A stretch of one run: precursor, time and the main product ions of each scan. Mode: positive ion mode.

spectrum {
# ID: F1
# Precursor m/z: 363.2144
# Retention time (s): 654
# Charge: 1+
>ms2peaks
[121.0918]=12.3
[241.2343]=8.0
[249.2117]=7.9
[251.2362]=7.6
[267.2558]=26.8
[269.2458]=13.0
[279.2628]=7.5
[281.2610]=13.8
[291.2741]=16.2
[297.2793]=20.9
[309.2739]=56.2
[315.2973]=7.9
[327.2981]=100.0
[345.2699]=58.7
}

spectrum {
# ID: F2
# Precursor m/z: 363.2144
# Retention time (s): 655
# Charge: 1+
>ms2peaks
[121.0858]=10.9
[249.2367]=8.8
[251.2059]=8.4
[267.2124]=28.0
[269.2125]=15.6
[279.2272]=8.0
[281.2208]=16.1
[291.2315]=14.3
[297.2289]=23.3
[300.3707]=19.2
[309.2473]=56.6
[315.2691]=7.9
[327.2724]=100.0
[345.2677]=64.7
}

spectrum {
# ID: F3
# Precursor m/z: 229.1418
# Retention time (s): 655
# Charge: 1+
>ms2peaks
[101.1014]=2.8
[129.1033]=29.4
[147.1132]=44.8
[179.0404]=2.7
[183.1751]=4.3
[185.0653]=2.8
[187.1638]=6.3
[193.1416]=9.0
[194.2430]=5.4
[197.1745]=10.2
[199.1647]=2.7
[201.1361]=7.5
[211.1609]=100.0
[212.2628]=7.0
}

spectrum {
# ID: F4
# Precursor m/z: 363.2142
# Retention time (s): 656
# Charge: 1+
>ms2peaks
[121.0861]=11.1
[241.1956]=8.3
[249.2318]=7.7
[251.2188]=7.0
[267.2492]=27.6
[269.2489]=13.4
[281.2580]=19.0
[285.2762]=7.5
[291.2654]=18.4
[297.2770]=20.5
[309.3031]=62.1
[315.2809]=7.6
[327.2788]=100.0
[345.2741]=61.1
}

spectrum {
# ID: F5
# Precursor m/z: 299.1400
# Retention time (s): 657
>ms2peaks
[212.1506]=6.7
[226.1505]=11.1
[238.1433]=7.0
[239.1533]=20.2
[240.1917]=21.7
[254.1841]=16.7
[255.2098]=17.3
[256.1786]=7.0
[257.2121]=16.6
[271.2072]=100.0
[272.1821]=14.3
[281.1999]=11.4
[282.1888]=16.1
[284.1777]=28.1
}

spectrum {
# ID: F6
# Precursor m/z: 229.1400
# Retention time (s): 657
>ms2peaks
[110.9456]=5.1
[129.1103]=31.4
[141.1731]=3.6
[147.0173]=41.9
[183.1531]=3.8
[186.0761]=3.1
[187.1382]=7.8
[193.1315]=11.9
[194.2498]=3.7
[197.1306]=9.8
[201.1264]=6.6
[211.1278]=100.0
[212.2396]=9.8
[214.2091]=3.3
}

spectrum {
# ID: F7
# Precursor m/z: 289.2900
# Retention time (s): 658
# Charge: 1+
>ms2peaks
[89.1271]=4.1
[102.1272]=2.3
[106.1151]=100.0
[107.1381]=14.7
[270.3390]=19.8
}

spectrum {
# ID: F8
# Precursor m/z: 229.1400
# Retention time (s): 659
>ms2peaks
[129.0530]=43.9
[147.0561]=50.6
[169.1496]=4.0
[176.2125]=3.9
[179.1379]=2.9
[185.1354]=3.3
[187.1655]=5.6
[193.0977]=12.8
[194.1407]=6.7
[197.0888]=14.7
[201.1833]=8.6
[211.1201]=100.0
[212.2466]=11.0
[214.2140]=3.5
}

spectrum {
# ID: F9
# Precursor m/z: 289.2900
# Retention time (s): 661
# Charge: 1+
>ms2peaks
[88.0931]=20.5
[89.0999]=2.1
[106.1191]=50.7
[107.1076]=6.5
[244.2582]=7.1
[270.3361]=100.0
}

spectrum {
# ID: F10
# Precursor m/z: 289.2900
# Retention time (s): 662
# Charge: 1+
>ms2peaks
[88.0924]=41.5
[102.1266]=21.9
[103.1169]=2.2
[106.1244]=100.0
[107.1271]=13.2
}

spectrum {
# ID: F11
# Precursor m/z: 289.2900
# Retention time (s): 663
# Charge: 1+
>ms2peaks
[88.1143]=41.5
[89.0915]=3.2
[102.1135]=20.9
[106.1065]=100.0
[107.1115]=8.6
[271.3202]=39.0
}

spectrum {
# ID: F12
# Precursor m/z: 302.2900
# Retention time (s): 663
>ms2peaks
[103.0712]=5.3
[104.0915]=14.3
[131.1563]=9.0
[132.1088]=45.0
[155.1489]=3.9
[158.1540]=5.9
[173.1872]=10.5
[183.1390]=17.1
[201.1367]=81.8
[202.1386]=32.4
[207.1691]=5.7
[228.2707]=6.5
[246.2686]=14.9
[285.2377]=100.0
}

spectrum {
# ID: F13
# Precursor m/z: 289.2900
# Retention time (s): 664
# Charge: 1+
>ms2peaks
[88.1585]=20.9
[102.1492]=9.6
[106.1435]=49.8
[107.1488]=4.7
[244.3393]=7.5
[270.4065]=100.0
[271.3818]=24.5
}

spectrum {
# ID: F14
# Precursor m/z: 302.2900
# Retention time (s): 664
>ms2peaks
[103.0770]=9.1
[104.1191]=22.1
[131.1008]=18.1
[132.1206]=72.4
[150.0864]=6.8
[158.1364]=10.3
[173.1080]=11.7
[176.1573]=6.5
[183.1356]=22.3
[201.1904]=100.0
[202.1513]=38.1
[228.2613]=10.9
[246.2971]=17.5
[285.2620]=90.6
}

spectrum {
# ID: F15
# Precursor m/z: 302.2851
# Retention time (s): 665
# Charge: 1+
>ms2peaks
[103.1358]=11.0
[104.1060]=30.3
[131.1189]=18.6
[132.1368]=79.0
[150.1342]=8.1
[158.1904]=10.1
[173.1509]=12.8
[176.1947]=9.3
[183.1433]=22.1
[201.1679]=100.0
[202.1509]=43.2
[219.2285]=5.1
[220.2098]=5.3
[285.2774]=78.0
}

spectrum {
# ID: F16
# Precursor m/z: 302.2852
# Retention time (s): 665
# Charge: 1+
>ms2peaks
[103.0884]=11.3
[104.0981]=29.8
[131.1048]=19.3
[132.1059]=88.1
[150.0903]=8.0
[158.1407]=12.6
[173.1135]=12.0
[176.1393]=9.0
[183.1583]=19.8
[201.1647]=100.0
[202.1468]=45.8
[228.2712]=9.9
[246.2789]=18.8
[285.2316]=88.2
}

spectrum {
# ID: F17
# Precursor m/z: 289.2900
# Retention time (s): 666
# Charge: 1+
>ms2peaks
[88.1506]=18.6
[102.1598]=9.6
[106.1467]=50.2
[107.1139]=3.2
[244.3230]=7.6
[270.3693]=100.0
[271.3578]=17.4
}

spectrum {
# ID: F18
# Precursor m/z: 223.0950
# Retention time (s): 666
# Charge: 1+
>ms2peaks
[181.0983]=100.0
[190.9759]=11.8
[192.9854]=3.8
[205.0818]=3.5
[207.0313]=48.1
[209.0252]=3.2
}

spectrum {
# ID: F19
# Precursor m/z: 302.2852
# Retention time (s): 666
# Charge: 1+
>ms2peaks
[103.0809]=11.8
[104.1110]=29.8
[131.1313]=20.7
[132.0852]=84.5
[150.1251]=7.9
[158.1478]=12.4
[173.1253]=11.6
[176.1466]=10.9
[183.1702]=24.4
[201.1698]=100.0
[202.1666]=43.4
[220.1851]=5.0
[228.2854]=9.8
[285.2851]=76.0
}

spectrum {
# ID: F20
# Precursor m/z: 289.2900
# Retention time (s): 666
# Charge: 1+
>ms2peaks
[94.8852]=22.7
[104.1267]=93.8
[118.1378]=42.7
[130.9937]=19.6
[133.1248]=19.5
[144.1139]=23.8
[181.1765]=27.1
[189.0639]=19.2
[202.2488]=29.6
[235.1422]=20.4
[257.1570]=100.0
[258.2090]=37.4
[259.1931]=20.8
[261.0803]=65.8
}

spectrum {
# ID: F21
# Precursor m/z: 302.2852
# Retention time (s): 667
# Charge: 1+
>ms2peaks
[103.1035]=10.1
[104.1101]=30.2
[131.1316]=20.9
[132.1237]=85.0
[150.1511]=6.8
[155.1357]=4.4
[158.1194]=11.0
[173.1280]=12.9
[176.1741]=8.8
[183.1433]=23.0
[201.1700]=100.0
[202.1520]=40.3
[246.3002]=16.6
[285.2796]=69.6
}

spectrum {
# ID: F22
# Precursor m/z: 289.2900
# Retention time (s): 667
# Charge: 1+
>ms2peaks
[88.1226]=38.7
[89.0826]=5.2
[106.1340]=100.0
[107.1422]=11.0
[271.9788]=2.5
}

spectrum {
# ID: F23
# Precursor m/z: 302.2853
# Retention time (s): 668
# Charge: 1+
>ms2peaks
[103.0718]=11.0
[104.0945]=26.3
[131.0885]=19.0
[132.0975]=74.9
[150.1025]=6.2
[158.1878]=12.3
[173.1487]=11.3
[176.1476]=9.3
[183.1472]=20.0
[201.1467]=100.0
[202.1317]=42.3
[228.2579]=7.5
[246.2300]=13.5
[285.2472]=58.3
}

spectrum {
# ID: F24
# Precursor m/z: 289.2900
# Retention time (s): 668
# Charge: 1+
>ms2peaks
[102.1369]=21.6
[106.1457]=100.0
[107.1200]=9.4
[271.3405]=50.0
}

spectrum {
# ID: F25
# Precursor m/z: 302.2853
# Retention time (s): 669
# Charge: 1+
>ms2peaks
[103.0522]=10.4
[104.0704]=27.1
[131.0889]=18.2
[132.1128]=82.0
[150.0966]=6.7
[158.1414]=12.5
[173.1570]=14.2
[176.1243]=8.9
[183.1118]=22.4
[201.1350]=100.0
[202.1378]=45.4
[228.2130]=7.8
[246.2609]=16.8
[285.2595]=56.7
}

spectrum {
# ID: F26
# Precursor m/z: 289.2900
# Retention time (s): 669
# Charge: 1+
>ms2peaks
[88.0830]=41.2
[102.1388]=20.8
[106.1156]=100.0
[107.0980]=11.6
[245.3064]=4.1
[271.3319]=66.2
}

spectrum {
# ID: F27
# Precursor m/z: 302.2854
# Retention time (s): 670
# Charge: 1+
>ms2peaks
[103.0909]=10.2
[104.0798]=26.1
[131.0883]=17.9
[132.1069]=79.8
[158.1653]=12.4
[173.1616]=11.2
[176.1628]=8.9
[183.1596]=20.6
[201.1526]=100.0
[202.1369]=39.9
[228.2242]=10.0
[246.2594]=16.5
[284.3490]=10.9
[285.2563]=52.8
}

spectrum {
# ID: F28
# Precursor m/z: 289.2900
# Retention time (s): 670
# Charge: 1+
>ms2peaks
[103.1385]=19.6
[107.1403]=100.0
[201.2312]=2.2
[202.2176]=5.4
[213.2123]=2.1
[214.8971]=2.5
[257.2730]=2.1
[272.1472]=3.1
[275.3252]=2.4
}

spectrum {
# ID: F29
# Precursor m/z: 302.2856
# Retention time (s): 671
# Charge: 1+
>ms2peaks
[103.0853]=10.6
[104.0782]=28.2
[131.1247]=20.0
[132.0978]=84.2
[150.0854]=6.7
[158.1387]=12.3
[173.1211]=12.8
[176.1558]=10.5
[183.1422]=23.2
[201.1654]=100.0
[202.1495]=42.3
[228.2618]=10.3
[246.2415]=15.2
[285.2521]=46.3
}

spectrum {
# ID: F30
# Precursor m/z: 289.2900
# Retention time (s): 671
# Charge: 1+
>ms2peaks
[106.1239]=100.0
[107.1269]=10.7
}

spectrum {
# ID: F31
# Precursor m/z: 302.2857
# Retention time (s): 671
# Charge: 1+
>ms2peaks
[103.1282]=12.3
[104.1135]=30.5
[131.1039]=18.8
[132.1054]=81.7
[150.1301]=7.1
[158.1545]=13.7
[173.1481]=13.9
[176.1303]=8.5
[183.1467]=21.3
[201.1271]=100.0
[202.1561]=40.8
[228.2145]=9.2
[246.3001]=15.9
[285.2575]=47.8
}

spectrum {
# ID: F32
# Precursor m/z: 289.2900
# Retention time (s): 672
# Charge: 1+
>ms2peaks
[89.1255]=100.0
[149.0857]=3.4
[188.1856]=8.9
[213.1481]=3.1
[231.2757]=8.5
[232.2697]=7.9
[233.1889]=13.5
[243.2243]=8.1
[247.2812]=15.7
[257.2311]=49.5
[263.1503]=3.5
[272.2795]=17.0
[274.2847]=4.9
[275.1563]=7.7
}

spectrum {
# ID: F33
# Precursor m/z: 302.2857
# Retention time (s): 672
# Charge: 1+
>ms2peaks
[103.1351]=10.3
[104.0993]=26.4
[131.1483]=20.5
[132.1101]=84.2
[150.1442]=6.6
[158.1719]=13.2
[173.1397]=10.0
[176.1808]=8.8
[183.1686]=22.4
[201.1781]=100.0
[202.1632]=44.8
[228.2736]=9.3
[246.2991]=17.9
[285.2825]=38.0
}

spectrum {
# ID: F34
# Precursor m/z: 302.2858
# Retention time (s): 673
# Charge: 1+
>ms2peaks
[103.1386]=10.5
[104.1242]=31.3
[131.1464]=21.0
[132.1244]=82.3
[150.1391]=7.9
[155.1693]=4.9
[158.1778]=13.5
[173.1640]=13.0
[176.1803]=8.7
[183.1573]=21.8
[201.2036]=100.0
[202.1776]=43.6
[246.2990]=17.0
[285.2825]=36.0
}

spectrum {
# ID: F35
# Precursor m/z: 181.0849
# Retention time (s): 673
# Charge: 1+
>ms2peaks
[79.0474]=6.4
[93.0859]=7.0
[95.1199]=9.7
[107.0756]=8.8
[109.1115]=6.5
[121.0988]=10.8
[123.0834]=3.3
[135.0970]=19.3
[137.1505]=3.5
[139.0345]=40.9
[149.0388]=14.4
[153.0759]=85.0
[163.0823]=100.0
[164.1747]=4.8
}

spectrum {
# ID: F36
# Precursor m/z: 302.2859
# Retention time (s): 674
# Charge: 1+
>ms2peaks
[103.0969]=10.5
[104.1006]=28.5
[131.1231]=22.7
[132.0855]=85.1
[150.1067]=8.0
[158.1203]=12.0
[173.1101]=13.2
[176.1510]=9.5
[183.1320]=24.2
[201.1261]=100.0
[202.1347]=42.3
[228.2121]=9.3
[246.2473]=18.7
[285.2307]=31.6
}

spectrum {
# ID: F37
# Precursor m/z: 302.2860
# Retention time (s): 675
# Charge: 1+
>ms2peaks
[103.0941]=11.5
[104.1013]=28.4
[131.1234]=21.0
[132.1124]=86.1
[150.1099]=7.6
[158.1451]=12.2
[173.1576]=11.9
[176.1455]=10.7
[183.1389]=21.0
[201.1296]=100.0
[202.1388]=39.0
[228.2413]=8.8
[246.2815]=16.2
[285.2341]=28.1
}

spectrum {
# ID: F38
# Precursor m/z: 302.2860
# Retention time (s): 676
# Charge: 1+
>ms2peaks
[103.1168]=12.1
[104.1034]=32.5
[131.1092]=24.1
[132.1057]=94.6
[150.1230]=8.6
[158.1494]=13.8
[173.1311]=13.2
[176.1494]=11.1
[183.1746]=22.4
[201.1717]=100.0
[202.1479]=44.5
[228.2432]=11.4
[246.2747]=17.0
[285.2705]=25.4
}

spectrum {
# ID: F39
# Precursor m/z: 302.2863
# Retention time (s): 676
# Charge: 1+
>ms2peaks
[103.1050]=13.8
[104.1100]=33.0
[131.1514]=24.7
[132.1106]=100.0
[150.1172]=8.7
[158.1796]=15.3
[173.1688]=12.1
[176.1919]=11.2
[183.1851]=22.5
[201.1870]=98.0
[202.1541]=44.2
[228.2723]=9.7
[246.2845]=16.7
[285.2719]=18.3
}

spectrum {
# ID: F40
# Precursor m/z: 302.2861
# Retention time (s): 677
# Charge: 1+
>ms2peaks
[103.1024]=13.6
[104.0962]=33.8
[131.0929]=26.0
[132.0896]=100.0
[158.1224]=15.0
[173.1122]=11.7
[176.1212]=11.1
[183.1058]=19.7
[201.1445]=87.5
[202.1021]=41.7
[228.2420]=8.6
[246.2518]=16.2
[284.3229]=12.5
[285.2520]=12.4
}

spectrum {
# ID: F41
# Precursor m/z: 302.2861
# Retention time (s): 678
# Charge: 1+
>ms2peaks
[103.1314]=15.3
[104.1374]=34.3
[131.1282]=24.8
[132.1363]=100.0
[150.1198]=8.5
[158.1737]=16.8
[173.1276]=10.4
[176.1430]=12.5
[183.1583]=18.0
[201.1959]=90.2
[202.1482]=39.7
[228.2529]=7.0
[246.3036]=16.4
[285.2550]=7.4
}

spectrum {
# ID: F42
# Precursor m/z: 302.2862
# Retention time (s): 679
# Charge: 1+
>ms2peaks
[103.0895]=14.4
[104.0961]=36.5
[131.1225]=27.2
[132.1061]=100.0
[150.0889]=7.7
[158.1425]=17.4
[173.1482]=10.5
[176.1390]=13.0
[183.1383]=18.9
[201.1351]=76.2
[202.1212]=36.5
[228.2294]=8.4
[246.2633]=14.8
[284.3416]=17.4
}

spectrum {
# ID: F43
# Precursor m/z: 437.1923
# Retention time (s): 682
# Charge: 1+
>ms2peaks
[243.1940]=2.8
[259.2039]=3.1
[303.1881]=100.0
[304.1599]=5.8
[377.2487]=4.5
[405.3128]=4.3
[407.2721]=10.2
[419.3202]=8.2
}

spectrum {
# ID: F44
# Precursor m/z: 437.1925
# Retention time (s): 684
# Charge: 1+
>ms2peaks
[243.1694]=2.9
[259.2143]=3.0
[303.2219]=100.0
[304.2287]=4.3
[377.2474]=5.0
[391.2762]=3.0
[405.3178]=5.3
[407.3165]=10.2
[419.3546]=9.0
[420.4160]=2.6
}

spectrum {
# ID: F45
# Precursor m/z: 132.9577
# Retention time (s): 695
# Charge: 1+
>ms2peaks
[88.0467]=2.9
[89.0052]=100.0
[101.0204]=90.3
[103.0608]=2.8
[105.1105]=22.8
}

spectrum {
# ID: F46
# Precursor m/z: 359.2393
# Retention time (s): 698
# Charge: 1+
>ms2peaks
[175.2203]=5.4
[185.1774]=20.2
[247.1222]=6.3
[285.1534]=4.8
[297.3127]=8.8
[299.1099]=100.0
[303.3571]=11.2
[309.3268]=8.2
[313.1921]=13.2
[315.3395]=16.6
[323.3817]=5.5
[327.3348]=29.8
[328.3708]=4.5
[341.3866]=51.3
}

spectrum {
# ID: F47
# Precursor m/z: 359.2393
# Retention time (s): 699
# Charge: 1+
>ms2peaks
[167.1750]=5.8
[185.2152]=31.4
[247.1749]=5.3
[285.1713]=10.5
[287.3408]=6.5
[299.1092]=100.0
[303.3304]=11.0
[311.2484]=4.3
[313.2382]=10.7
[315.2845]=10.5
[327.2838]=36.5
[328.7269]=9.0
[341.3509]=49.1
[343.1575]=4.2
}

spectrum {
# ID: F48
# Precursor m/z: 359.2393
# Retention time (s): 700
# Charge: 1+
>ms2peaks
[185.1014]=32.9
[247.1350]=4.7
[285.0628]=9.1
[299.0802]=100.0
[303.2098]=13.0
[312.3680]=4.6
[313.2658]=13.3
[315.2729]=14.5
[316.2025]=4.7
[323.3049]=4.6
[327.2723]=32.0
[328.2543]=5.2
[329.4026]=6.4
[331.3518]=7.6
}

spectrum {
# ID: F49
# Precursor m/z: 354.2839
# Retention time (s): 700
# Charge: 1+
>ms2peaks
[103.0879]=100.0
[175.1181]=84.6
[337.2931]=20.0
}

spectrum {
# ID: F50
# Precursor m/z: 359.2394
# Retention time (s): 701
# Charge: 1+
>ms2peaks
[167.1128]=7.3
[185.0754]=31.9
[247.1646]=8.8
[285.1776]=8.9
[299.0457]=100.0
[303.2128]=9.6
[313.2376]=16.1
[315.3080]=13.4
[316.2149]=7.5
[323.3906]=7.7
[327.2303]=33.9
[329.3111]=10.2
[331.2175]=7.9
[341.2919]=65.9
}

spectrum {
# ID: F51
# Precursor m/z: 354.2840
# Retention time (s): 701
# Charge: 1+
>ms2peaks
[103.1321]=100.0
[175.0961]=84.5
[337.3382]=20.6
}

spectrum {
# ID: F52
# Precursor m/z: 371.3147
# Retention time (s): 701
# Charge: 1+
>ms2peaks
[111.1052]=14.2
[129.1009]=51.6
[147.0769]=38.7
[241.2024]=34.2
[259.2617]=100.0
[311.1291]=23.1
[339.1273]=13.3
[353.2742]=3.0
[355.1128]=4.8
}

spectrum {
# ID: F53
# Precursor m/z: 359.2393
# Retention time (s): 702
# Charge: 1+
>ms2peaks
[185.0933]=19.6
[285.1736]=8.8
[289.2969]=3.7
[299.0673]=100.0
[300.2352]=4.3
[303.3657]=7.2
[313.2942]=5.4
[315.3254]=14.3
[316.3766]=5.5
[327.3009]=22.1
[328.2888]=5.1
[330.3686]=4.7
[341.3388]=38.6
[345.3405]=4.7
}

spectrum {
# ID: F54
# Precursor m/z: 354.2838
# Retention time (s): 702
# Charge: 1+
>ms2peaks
[103.1215]=100.0
[175.1115]=90.2
[337.3436]=22.1
}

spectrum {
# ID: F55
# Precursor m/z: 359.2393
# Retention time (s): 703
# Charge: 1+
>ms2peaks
[167.1525]=5.3
[185.1010]=24.2
[203.2307]=4.0
[209.0448]=3.5
[285.1681]=5.8
[299.0922]=100.0
[299.7053]=4.7
[303.3484]=6.9
[312.7970]=5.4
[315.2704]=6.4
[316.3115]=4.4
[327.2388]=24.8
[329.3849]=5.5
[341.4119]=35.9
}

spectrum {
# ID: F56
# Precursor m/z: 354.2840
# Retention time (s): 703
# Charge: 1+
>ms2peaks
[103.0881]=100.0
[175.0756]=86.7
[337.2741]=25.9
}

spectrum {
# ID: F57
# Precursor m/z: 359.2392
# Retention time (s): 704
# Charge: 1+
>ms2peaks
[167.1341]=4.8
[185.0514]=24.2
[270.1947]=3.2
[285.1126]=5.9
[297.0992]=4.0
[299.0414]=100.0
[300.0335]=4.5
[303.1944]=9.9
[309.2931]=3.7
[313.2729]=13.1
[314.2711]=5.7
[315.2630]=13.2
[327.2640]=27.8
[341.3104]=36.7
}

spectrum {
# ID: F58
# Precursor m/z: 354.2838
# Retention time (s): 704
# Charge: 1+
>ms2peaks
[103.1033]=100.0
[175.1098]=86.3
[337.3350]=19.9
}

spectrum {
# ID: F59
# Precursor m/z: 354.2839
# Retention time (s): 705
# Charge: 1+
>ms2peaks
[103.1248]=100.0
[175.0829]=86.3
[337.3225]=21.7
}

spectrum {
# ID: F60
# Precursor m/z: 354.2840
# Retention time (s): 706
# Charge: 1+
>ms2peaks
[103.1173]=100.0
[175.1123]=86.8
[336.6801]=8.0
[337.3238]=18.5
}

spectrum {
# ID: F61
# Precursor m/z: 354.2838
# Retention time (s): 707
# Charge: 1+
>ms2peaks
[103.1355]=100.0
[175.1432]=87.5
[337.3560]=22.1
}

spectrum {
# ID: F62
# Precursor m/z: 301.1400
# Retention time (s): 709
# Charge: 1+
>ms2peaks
[170.9930]=12.3
[189.1983]=6.6
[226.9846]=7.0
[241.2846]=7.3
[245.1036]=100.0
[255.2146]=19.4
[256.2964]=8.5
[257.1923]=19.4
[258.2191]=7.3
[269.1803]=26.2
[272.1953]=9.6
[273.3252]=8.7
[282.3227]=8.3
[283.2484]=39.9
}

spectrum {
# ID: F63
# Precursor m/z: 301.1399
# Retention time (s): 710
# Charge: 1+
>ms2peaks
[171.0606]=10.9
[189.1449]=6.8
[201.1041]=7.0
[227.2232]=7.6
[241.2273]=6.9
[245.0707]=100.0
[255.2579]=19.3
[256.3096]=14.1
[257.2078]=23.4
[258.3155]=8.4
[269.1037]=23.6
[271.2226]=7.3
[273.2465]=8.3
[283.2729]=43.3
}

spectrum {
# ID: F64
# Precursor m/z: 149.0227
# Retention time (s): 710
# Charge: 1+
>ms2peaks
[85.0492]=3.7
[107.1123]=14.8
[117.0162]=100.0
[119.0783]=26.5
[121.0830]=74.4
[122.1185]=8.6
[133.1070]=3.0
}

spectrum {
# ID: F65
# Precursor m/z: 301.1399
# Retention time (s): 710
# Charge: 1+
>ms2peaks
[171.1938]=9.3
[189.1325]=7.3
[240.1947]=6.9
[241.2834]=7.6
[243.2137]=7.2
[245.1543]=100.0
[256.2471]=13.8
[257.1711]=20.0
[258.3099]=7.6
[269.1529]=36.2
[271.2480]=7.2
[272.2587]=10.8
[273.2423]=10.2
[283.2939]=30.0
}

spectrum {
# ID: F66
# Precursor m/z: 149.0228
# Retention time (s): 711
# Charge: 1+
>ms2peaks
[85.0565]=3.2
[117.0277]=100.0
[119.0667]=20.6
[121.0619]=59.0
[130.1516]=2.8
[130.9897]=5.1
[135.1331]=3.5
}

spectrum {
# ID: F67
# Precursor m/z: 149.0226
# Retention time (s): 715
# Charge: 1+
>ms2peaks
[95.0609]=2.2
[115.0342]=2.8
[116.9790]=100.0
[118.9954]=35.8
[121.1043]=86.2
[122.1294]=4.8
[131.0597]=9.2
[145.0264]=2.2
}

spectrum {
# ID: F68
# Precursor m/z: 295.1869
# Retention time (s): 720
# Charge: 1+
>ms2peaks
[183.1244]=52.1
[223.0570]=6.6
[232.9489]=100.0
[235.2075]=4.3
[237.2703]=4.1
[238.2422]=4.2
[251.1227]=9.1
[259.3101]=4.9
[262.2505]=5.1
[263.2657]=23.3
[264.9431]=19.4
[267.2589]=5.6
[277.3361]=78.3
[279.1879]=4.6
}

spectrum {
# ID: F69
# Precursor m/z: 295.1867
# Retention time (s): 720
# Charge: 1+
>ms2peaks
[183.0262]=66.2
[219.0214]=4.1
[223.0365]=4.6
[232.9017]=100.0
[234.0138]=4.5
[245.2544]=5.3
[249.2079]=3.5
[251.1214]=8.5
[262.1098]=5.2
[263.2337]=21.7
[265.1354]=11.8
[267.1886]=6.4
[277.3058]=64.3
[280.3416]=4.4
}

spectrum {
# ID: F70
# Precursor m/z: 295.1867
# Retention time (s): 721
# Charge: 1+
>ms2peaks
[183.0586]=96.0
[223.1001]=6.8
[232.9156]=100.0
[233.9942]=4.7
[237.3016]=5.8
[238.1478]=3.6
[239.1971]=4.1
[251.1946]=7.5
[263.3057]=19.8
[264.2198]=5.0
[265.1920]=13.1
[266.1952]=5.0
[267.3068]=7.1
[277.2825]=48.4
}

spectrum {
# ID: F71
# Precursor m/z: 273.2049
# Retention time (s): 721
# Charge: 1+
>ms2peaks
[129.0919]=5.1
[143.1117]=68.4
[161.1001]=100.0
[228.2018]=3.1
[241.1334]=17.1
[245.0032]=2.2
}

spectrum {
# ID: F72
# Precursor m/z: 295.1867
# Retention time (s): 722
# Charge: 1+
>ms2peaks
[183.0595]=98.4
[232.9366]=100.0
[233.9561]=4.6
[235.2912]=4.5
[237.2488]=3.5
[249.2757]=5.6
[251.1663]=10.0
[253.2076]=6.4
[259.0733]=5.7
[262.2993]=3.3
[263.2868]=19.9
[265.2331]=11.0
[267.1209]=4.5
[277.2876]=48.7
}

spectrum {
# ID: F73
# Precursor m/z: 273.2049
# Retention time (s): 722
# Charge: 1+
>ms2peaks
[111.1106]=2.6
[129.0706]=7.3
[143.0850]=73.2
[161.0765]=100.0
[229.1518]=2.1
[241.1234]=16.4
[255.1562]=2.2
}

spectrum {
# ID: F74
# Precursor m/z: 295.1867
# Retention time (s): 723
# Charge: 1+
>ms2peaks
[183.0261]=79.4
[219.0025]=3.0
[223.0422]=7.2
[232.8603]=100.0
[233.9718]=3.6
[251.0330]=6.9
[252.2686]=4.7
[262.2449]=4.1
[263.2053]=14.2
[264.8009]=13.7
[267.2426]=4.4
[277.2745]=34.1
[278.0876]=4.0
[280.3130]=4.8
}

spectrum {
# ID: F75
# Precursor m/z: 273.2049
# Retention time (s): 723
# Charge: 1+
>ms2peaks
[111.0679]=4.0
[129.0960]=6.3
[143.1037]=69.9
[161.1031]=100.0
[227.2321]=2.2
[228.2694]=2.3
[229.1995]=2.1
[241.1665]=17.2
}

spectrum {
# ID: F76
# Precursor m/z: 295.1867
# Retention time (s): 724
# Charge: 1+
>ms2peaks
[159.1539]=2.4
[183.0831]=68.2
[199.1587]=2.9
[218.9543]=3.7
[232.8882]=100.0
[233.9156]=4.8
[251.2391]=7.2
[259.0957]=3.9
[263.2541]=16.0
[264.2703]=3.0
[265.1676]=6.4
[267.2164]=4.6
[277.2668]=39.1
[280.3176]=3.3
}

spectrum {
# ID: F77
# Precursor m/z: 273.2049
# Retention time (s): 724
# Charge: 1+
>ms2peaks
[111.0889]=2.9
[129.0821]=6.6
[143.1010]=79.2
[161.0777]=100.0
[228.2710]=2.4
[229.1492]=2.5
[230.2496]=2.7
[241.2419]=15.2
[242.2823]=2.2
}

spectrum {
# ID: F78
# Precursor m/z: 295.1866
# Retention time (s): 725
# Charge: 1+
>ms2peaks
[183.0860]=99.1
[218.9175]=5.6
[223.1045]=4.4
[232.9238]=100.0
[234.0330]=6.0
[235.1931]=4.3
[245.2729]=6.9
[249.2987]=6.3
[253.1195]=4.7
[263.2429]=24.9
[264.2940]=8.2
[265.2195]=11.4
[277.2933]=52.4
[286.8706]=8.6
}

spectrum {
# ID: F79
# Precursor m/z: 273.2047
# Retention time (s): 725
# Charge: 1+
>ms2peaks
[111.1420]=3.5
[129.0804]=6.1
[143.0890]=73.6
[161.0847]=100.0
[227.2226]=2.6
[228.2546]=3.4
[229.1683]=2.5
[241.2286]=16.0
[255.1590]=2.5
}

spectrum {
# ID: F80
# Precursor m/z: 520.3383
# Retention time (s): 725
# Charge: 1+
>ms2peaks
[185.1807]=2.4
[502.3098]=58.1
[502.9679]=100.0
}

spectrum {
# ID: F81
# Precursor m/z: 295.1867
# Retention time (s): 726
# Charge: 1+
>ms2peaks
[183.0639]=64.9
[219.0120]=3.3
[223.1589]=4.2
[232.9352]=100.0
[233.9789]=6.0
[249.2679]=5.8
[251.1288]=4.2
[252.1314]=3.9
[259.0987]=6.7
[263.2490]=16.6
[265.2283]=17.6
[266.1472]=3.4
[277.3083]=31.8
[280.1752]=3.9
}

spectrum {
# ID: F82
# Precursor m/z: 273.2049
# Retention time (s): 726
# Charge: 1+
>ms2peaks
[111.0916]=4.1
[129.0494]=5.7
[143.0662]=66.8
[161.0950]=100.0
[215.2400]=2.5
[228.1510]=3.3
[241.1475]=17.8
[243.2103]=2.2
[255.2608]=3.4
}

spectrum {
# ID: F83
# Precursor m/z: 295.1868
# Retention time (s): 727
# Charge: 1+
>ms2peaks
[165.2161]=3.4
[183.1277]=65.3
[193.1872]=5.8
[225.2742]=3.6
[232.9034]=100.0
[233.9601]=4.6
[251.1270]=5.1
[252.3150]=5.6
[259.2090]=4.8
[263.2644]=15.2
[264.3070]=4.2
[265.1834]=8.9
[280.2629]=6.8
[286.8071]=3.5
}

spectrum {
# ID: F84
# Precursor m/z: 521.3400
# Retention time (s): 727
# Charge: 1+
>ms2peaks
[185.2041]=6.6
[258.2599]=2.9
[443.3988]=2.4
[503.4470]=100.0
[504.2742]=4.7
}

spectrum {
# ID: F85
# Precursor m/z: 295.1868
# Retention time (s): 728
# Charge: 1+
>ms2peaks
[183.0864]=47.7
[232.8870]=100.0
[233.7902]=7.9
[237.1478]=3.7
[249.2849]=4.1
[250.2032]=3.8
[251.0517]=6.3
[252.2344]=3.6
[254.2508]=4.6
[258.7595]=2.9
[263.3306]=14.4
[265.1096]=12.9
[267.1682]=3.9
[277.3001]=19.8
}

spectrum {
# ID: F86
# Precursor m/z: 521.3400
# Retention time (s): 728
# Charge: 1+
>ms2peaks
[258.3110]=4.0
[443.4370]=3.1
[503.4536]=100.0
[504.2733]=6.1
}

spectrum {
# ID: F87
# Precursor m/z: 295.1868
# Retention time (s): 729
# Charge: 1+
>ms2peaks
[183.0965]=56.7
[211.1762]=5.4
[218.9418]=4.5
[232.9603]=100.0
[233.8871]=4.9
[245.2760]=5.2
[251.0226]=8.4
[254.2494]=4.2
[262.0654]=6.2
[263.2961]=24.7
[264.2247]=5.2
[265.1562]=10.9
[266.1736]=4.5
[277.2652]=27.8
}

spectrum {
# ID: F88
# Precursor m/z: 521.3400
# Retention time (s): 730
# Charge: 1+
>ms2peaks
[185.1253]=3.3
[502.6530]=100.0
[503.4895]=49.9
}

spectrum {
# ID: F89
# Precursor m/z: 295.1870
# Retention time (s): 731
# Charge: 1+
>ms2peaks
[183.0546]=34.0
[219.0046]=3.3
[232.9245]=100.0
[233.9731]=5.0
[238.2691]=4.3
[249.2460]=3.5
[251.1158]=8.5
[252.1639]=4.2
[259.3142]=4.0
[262.3303]=6.2
[265.2576]=8.9
[266.1635]=2.4
[267.2223]=5.1
[277.3088]=21.1
}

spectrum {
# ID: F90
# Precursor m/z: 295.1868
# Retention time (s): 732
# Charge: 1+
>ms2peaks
[183.0339]=36.2
[218.9311]=4.6
[232.8938]=100.0
[233.8531]=7.2
[237.2206]=2.6
[249.2300]=4.7
[251.1672]=7.8
[252.2763]=5.9
[263.3235]=12.7
[264.3076]=3.7
[265.1295]=8.6
[267.1824]=3.0
[277.2743]=13.9
}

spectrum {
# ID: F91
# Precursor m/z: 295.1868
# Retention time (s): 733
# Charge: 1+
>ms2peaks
[183.0325]=31.6
[218.9785]=2.6
[232.8987]=100.0
[233.8570]=4.9
[245.2540]=2.5
[251.1064]=6.6
[252.2377]=2.5
[253.2415]=2.4
[263.2480]=10.1
[264.1769]=4.0
[265.1324]=6.5
[267.2589]=3.7
[277.2601]=22.1
[280.3127]=3.5
}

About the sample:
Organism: Homo sapiens
MS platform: LTQ Orbitrap Velos (Thermo Scientific)
Run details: material: maternal plasma
Study: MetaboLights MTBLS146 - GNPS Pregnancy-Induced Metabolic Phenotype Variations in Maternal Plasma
